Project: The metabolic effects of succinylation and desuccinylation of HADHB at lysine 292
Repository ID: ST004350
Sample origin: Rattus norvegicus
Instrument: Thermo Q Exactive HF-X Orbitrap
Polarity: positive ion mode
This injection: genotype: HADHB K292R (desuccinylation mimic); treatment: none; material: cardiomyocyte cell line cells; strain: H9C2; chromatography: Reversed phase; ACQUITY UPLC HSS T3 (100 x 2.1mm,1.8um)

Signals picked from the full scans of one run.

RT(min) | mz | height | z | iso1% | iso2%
0.07 | 385.347 | 4.5e5 | - | - | -
0.08 | 205.195 | 5.8e5 | - | - | -
0.08 | 156.102 | 5.4e5 | - | - | -
0.09 | 163.126 | 5.1e5 | - | - | -
0.09 | 215.128 | 4.6e5 | - | - | -
0.13 | 120.967 | 5.3e5 | - | - | -
0.16 | 117.055 | 5.8e5 | - | - | -
0.16 | 163.112 | 5.8e5 | - | - | -
0.16 | 97.534 | 5.1e5 | - | - | -
0.16 | 190.987 | 4.9e5 | - | - | -
0.16 | 181.086 | 4.5e5 | - | - | -
0.17 | 172.097 | 4.7e5 | - | - | -
0.17 | 118.984 | 4.5e5 | - | - | -
0.18 | 132.531 | 5.2e5 | - | - | -
0.18 | 177.981 | 5.0e5 | - | - | -
0.18 | 127.034 | 4.9e5 | - | - | -
0.18 | 94.546 | 4.0e5 | - | - | -
0.19 | 222.055 | 5.3e5 | - | - | -
0.21 | 253.215 | 6.0e5 | - | - | -
0.21 | 144.081 | 5.6e5 | - | - | -
0.21 | 165.128 | 4.5e5 | - | - | -
0.21 | 149.118 | 4.4e5 | - | - | -
0.21 | 179.143 | 4.1e5 | - | - | -
0.22 | 167.034 | 6.2e5 | - | - | -
0.22 | 137.530 | 6.2e5 | - | - | -
0.22 | 199.039 | 6.1e5 | - | - | -
0.22 | 137.025 | 5.1e5 | - | - | -
0.22 | 102.038 | 4.7e5 | - | - | -
0.22 | 131.070 | 4.1e5 | - | - | -
0.23 | 86.060 | 3.6e6 | - | - | -
0.23 | 101.072 | 2.3e6 | - | - | -
0.23 | 87.056 | 8.1e5 | - | - | -
0.23 | 199.133 | 6.3e5 | - | - | -
0.23 | 112.040 | 5.7e5 | - | - | -
0.23 | 168.123 | 5.7e5 | - | - | -
0.23 | 80.948 | 4.5e5 | - | - | -
0.23 | 163.031 | 4.5e5 | - | - | -
0.24 | 621.939 | 4.8e5 | - | - | -
0.26 | 85.051 | 7.8e5 | - | - | -
0.26 | 90.009 | 5.9e5 | - | - | -
